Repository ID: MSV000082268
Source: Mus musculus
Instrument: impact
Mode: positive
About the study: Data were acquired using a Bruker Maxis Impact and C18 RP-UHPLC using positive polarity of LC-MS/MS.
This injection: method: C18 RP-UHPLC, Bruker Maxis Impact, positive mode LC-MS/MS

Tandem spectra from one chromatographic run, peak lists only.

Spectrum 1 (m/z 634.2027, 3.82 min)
[518.2263] 3
[536.2352] 100
[537.2379] 30
[538.2354] 9
[554.2482] 10
[555.2514] 3

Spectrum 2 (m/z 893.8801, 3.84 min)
[337.2521] 16
[338.2550] 4
[462.2670] 100
[463.2704] 27
[464.2669] 8
[480.2776] 40
[481.2810] 12
[482.2782] 3
[498.2881] 23
[499.2909] 8
[516.2988] 4

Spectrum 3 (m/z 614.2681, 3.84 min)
[126.0218] 7
[148.0028] 17
[199.1476] 3
[208.0628] 5
[227.1414] 3
[319.2399] 7
[337.2529] 25
[338.2553] 7
[395.2563] 12
[462.2666] 100
[463.2709] 27
[464.2686] 8
[480.2785] 15
[481.2390] 6
[481.2814] 3
[484.2497] 17
[498.2887] 6
[500.2126] 9
[501.2129] 4
[502.2565] 14
[518.2233] 8
[520.2713] 14
[536.2350] 36
[537.2389] 8
[538.2393] 4

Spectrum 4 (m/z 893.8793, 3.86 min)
[337.2528] 16
[338.2556] 3
[462.2668] 100
[463.2706] 28
[464.2696] 9
[480.2778] 39
[481.2808] 14
[498.2882] 26
[499.2897] 9
[516.3010] 5

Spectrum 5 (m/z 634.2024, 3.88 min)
[518.2256] 3
[536.2352] 100
[537.2389] 30
[538.2347] 9
[554.2460] 10

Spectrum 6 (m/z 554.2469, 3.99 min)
[86.0971] 4
[120.0814] 12
[132.1025] 5
[133.0843] 5
[146.0928] 4
[183.1499] 19
[197.1318] 7
[211.1387] 13
[215.1291] 4
[229.1552] 31
[230.1566] 6
[324.2317] 5
[518.2213] 9
[534.2205] 5
[536.2303] 27
[537.2386] 8
[538.2356] 6
[551.3167] 6
[552.3920] 5
[554.2465] 100

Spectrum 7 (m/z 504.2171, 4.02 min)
[107.0481] 5
[138.0915] 13
[171.1156] 4
[180.1015] 3
[201.1236] 4
[244.1712] 3
[254.1189] 12
[260.1254] 16
[261.1306] 4
[272.1269] 100
[273.1288] 13
[366.1670] 15
[367.1725] 4
[379.1339] 56
[380.1313] 10
[381.1261] 5

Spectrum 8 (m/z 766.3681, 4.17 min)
[137.0607] 4
[180.1007] 100
[181.1054] 12
[303.1687] 78
[304.1758] 17
[327.1175] 4
[339.1174] 51
[340.1212] 7
[341.1263] 3
[464.2047] 20
[465.2076] 6

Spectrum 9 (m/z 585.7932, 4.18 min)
[70.0661] 5
[86.0969] 9
[114.0556] 9
[120.0816] 9
[127.0857] 6
[136.0746] 5
[147.0780] 4
[155.0806] 17
[159.0898] 18
[177.1034] 7
[181.0517] 4
[185.0905] 14
[185.1671] 9
[186.0927] 7
[187.0719] 11
[201.1213] 11
[205.0934] 6
[211.1448] 6
[215.1396] 7
[216.0970] 21
[229.1534] 44
[230.1548] 10
[263.1327] 5
[286.1750] 15
[300.1184] 21
[301.1222] 6
[343.1645] 100
[369.1808] 5
[385.2070] 6
[387.1739] 5
[402.1783] 10
[413.2045] 12
[466.2346] 6
[467.2391] 9
[473.2127] 4
[558.0150] 8

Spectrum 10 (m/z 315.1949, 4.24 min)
[105.0725] 6
[145.0999] 100
[146.1031] 19
[169.0973] 5
[195.1140] 10
[209.1317] 9
[213.0909] 8
[237.1608] 9
[282.1615] 7
[315.1947] 51

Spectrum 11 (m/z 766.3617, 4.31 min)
[89.0604] 5
[124.0755] 5
[137.0580] 6
[159.0880] 5
[180.1012] 100
[181.1046] 15
[209.0785] 4
[303.1688] 93
[304.1715] 20
[327.1245] 7
[339.1197] 73
[340.1241] 9
[383.1462] 7
[464.2065] 11
[464.2880] 4
[465.2110] 7

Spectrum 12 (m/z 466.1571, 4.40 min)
[109.0978] 3
[147.1175] 4
[215.1832] 4
[302.0745] 17
[320.0833] 100
[321.0863] 18
[322.0749] 6
[338.0948] 27
[339.0941] 4
[466.1573] 24
